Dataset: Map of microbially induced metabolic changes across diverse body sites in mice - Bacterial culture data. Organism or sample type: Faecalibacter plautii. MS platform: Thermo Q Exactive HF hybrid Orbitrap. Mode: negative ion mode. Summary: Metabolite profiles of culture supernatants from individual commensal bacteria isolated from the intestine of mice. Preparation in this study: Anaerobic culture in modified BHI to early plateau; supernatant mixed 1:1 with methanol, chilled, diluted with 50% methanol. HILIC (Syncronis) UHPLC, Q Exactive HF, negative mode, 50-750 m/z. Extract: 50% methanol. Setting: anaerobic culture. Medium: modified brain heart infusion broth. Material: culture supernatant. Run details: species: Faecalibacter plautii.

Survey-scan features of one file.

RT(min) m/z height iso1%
7.13 100.040 1.5e4 -
7.13 217.029 1.4e4 -
7.14 331.106 9.8e4 -
7.14 269.111 6.9e4 14
7.14 331.103 5.4e4 -
7.14 202.127 2.7e4 -
7.14 551.317 1.4e4 -
7.14 188.035 1.1e4 -
7.16 260.915 1.5e4 -
7.16 215.055 1.1e4 -
7.16 112.978 1.1e4 -
7.16 336.166 1.1e4 -
7.18 466.077 7.0e4 14
7.18 249.807 4.4e4 -
7.18 420.072 3.4e4 -
7.18 239.103 2.3e4 -
7.18 299.918 1.9e4 -
7.18 482.051 1.8e4 -
7.18 318.148 1.6e4 -
7.18 328.902 1.3e4 -
7.19 331.104 1.1e5 5
7.19 400.086 1.7e4 -
7.19 147.941 1.1e4 -
7.20 113.007 7.6e4 -
7.20 192.928 3.7e4 -
7.20 364.186 1.4e4 -
7.20 112.995 1.4e4 -
7.20 298.176 1.2e4 -
7.20 409.309 1.1e4 -
7.21 180.878 8.8e4 -
7.21 316.737 5.1e4 -
7.21 352.085 3.9e4 -
7.21 318.736 2.7e4 -
7.21 342.875 2.1e4 -
7.21 399.090 1.5e4 41
7.23 249.807 5.2e4 -
7.23 286.103 1.3e4 -
7.24 113.007 7.0e4 -
7.24 261.123 4.2e4 -
7.24 112.978 1.7e4 -
7.25 351.040 4.9e4 14
7.25 185.056 2.5e4 -
7.25 419.028 2.3e4 -
7.25 299.027 2.0e4 -
7.25 305.035 1.8e4 -
7.25 273.025 1.1e4 -
7.25 367.014 1.0e4 -
7.25 392.181 1.0e4 -
7.26 159.869 8.4e4 -
7.26 144.943 3.1e4 -
7.26 180.875 1.6e4 -
7.27 316.186 3.6e4 16
7.27 277.118 1.9e4 -
7.27 228.797 1.4e4 -
7.27 138.019 1.0e4 -
7.29 102.948 9.8e4 -
7.29 521.184 4.8e4 25
7.29 226.801 4.3e4 -
7.29 226.799 2.0e4 -
7.29 343.197 1.3e4 -
7.30 113.007 5.6e4 -
7.30 105.960 4.0e4 -
7.30 391.197 1.7e4 -
7.30 85.999 1.3e4 -
7.31 105.989 6.9e4 -
7.31 358.197 6.8e4 19
7.31 311.048 6.6e4 11
7.31 333.030 3.6e4 14
7.31 414.064 2.9e4 14
7.31 191.931 2.5e4 -
7.31 265.043 2.3e4 -
7.31 430.027 1.3e4 -
7.31 401.017 1.3e4 -
7.31 599.317 1.2e4 37
7.32 188.932 5.3e4 -
7.32 192.928 4.0e4 -
7.32 354.163 3.6e4 18
7.32 372.212 2.6e4 -
7.32 368.121 1.4e4 -
7.32 380.178 1.2e4 -
7.33 300.134 5.8e4 16
7.38 303.095 8.0e4 16
7.38 299.121 3.6e4 15
7.38 146.082 3.5e4 -
7.38 333.074 2.5e4 -
7.38 181.071 2.3e4 -
7.38 329.988 2.1e4 -
7.38 272.160 1.6e4 -
7.38 320.032 1.6e4 -
7.40 255.131 6.7e4 8
7.40 252.045 3.0e4 -
7.40 228.084 2.1e4 -
7.40 347.121 1.6e4 -
7.40 303.166 1.6e4 -
7.40 140.985 1.5e4 -
7.40 257.161 1.4e4 -
7.40 409.094 1.1e4 -
7.40 371.082 1.1e4 -
7.40 286.956 1.1e4 -
7.41 84.990 8.1e4 -
7.41 384.027 5.7e4 13
7.41 270.035 2.2e4 -
7.41 452.014 2.0e4 -
7.41 400.001 2.0e4 -
7.41 142.981 1.7e4 -
7.41 156.063 1.5e4 -
7.41 397.068 1.4e4 -
7.41 405.102 1.2e4 -
7.41 306.011 1.1e4 -
7.41 83.025 1.1e4 -
7.42 383.121 1.1e5 15
7.42 332.014 6.2e4 11
7.42 325.995 5.7e4 11
7.42 465.171 5.4e4 -
7.42 153.031 2.8e4 -
7.42 238.024 2.5e4 -
7.42 202.048 2.4e4 -
7.42 289.955 1.6e4 -
7.42 533.158 1.6e4 -
7.42 451.108 1.5e4 -
7.42 287.955 1.1e4 -
7.42 274.118 1.0e4 -
7.43 161.045 7.3e4 6
7.43 455.100 6.0e4 -
7.43 135.970 4.2e4 -
7.43 560.273 1.5e4 30
7.43 347.977 1.3e4 -
7.43 377.084 1.3e4 -
7.43 348.158 1.1e4 -
7.43 523.087 1.0e4 -
7.45 341.107 7.7e4 13
7.45 103.003 1.3e4 -
7.45 68.014 1.1e4 -
7.46 286.103 2.0e4 -
7.46 350.170 1.3e4 -
7.46 401.239 1.0e4 -
7.46 343.128 1.0e4 -
7.47 184.072 1.9e4 -
7.47 297.144 1.7e4 -
7.48 192.928 3.7e4 -
7.48 595.271 2.6e4 26
7.48 372.212 2.3e4 18
7.48 587.266 2.1e4 29
7.48 545.280 1.6e4 27
7.48 369.224 1.0e4 -
7.50 288.122 1.1e4 -
7.51 153.031 1.0e5 -
7.51 134.864 9.5e4 -
7.51 265.118 9.1e4 12
7.51 213.123 4.3e4 11
7.51 78.959 1.1e4 -
7.51 333.105 1.0e4 -
7.52 159.869 6.8e4 -
7.52 134.865 6.6e4 -
7.52 136.862 4.2e4 -
7.52 245.095 3.5e4 9
7.52 98.971 3.3e4 -
7.52 457.192 1.4e4 -
7.52 469.115 1.2e4 -
7.54 180.878 5.5e4 -
7.55 305.016 1.8e4 -
7.55 398.189 1.3e4 -
7.55 157.869 1.3e4 -
7.56 284.098 4.6e4 10
7.56 749.348 3.6e4 -
7.56 304.132 1.9e4 -
7.56 585.302 1.2e4 34
7.57 166.053 8.7e4 7
7.57 247.808 8.4e4 -
7.57 291.145 4.6e4 21
7.57 112.963 4.4e4 -
7.57 337.150 4.0e4 15
7.57 392.181 3.6e4 17
7.59 274.176 4.5e4 14
7.59 249.807 3.5e4 -
7.59 210.124 2.2e4 -
7.59 112.978 1.1e4 -
7.59 180.875 1.0e4 -
7.60 524.253 1.1e4 -
7.61 193.072 3.7e4 -
7.61 113.007 2.0e4 -
7.61 470.223 1.6e4 23
7.61 534.065 1.2e4 -
7.62 210.087 6.3e4 9
7.62 332.920 4.4e4 -
7.62 561.276 4.1e4 -
7.62 452.921 4.0e4 9
7.62 520.908 2.3e4 10
7.62 112.962 1.4e4 -
7.62 429.233 1.3e4 -
7.62 536.882 1.2e4 -
7.62 588.895 1.2e4 -
7.62 488.059 1.1e4 -
7.62 123.911 1.0e4 -
7.64 265.118 8.4e4 12
7.64 384.933 8.0e4 7
7.64 84.990 4.4e4 -
7.64 400.907 2.5e4 -
7.64 372.212 2.4e4 -
7.64 468.894 1.8e4 -
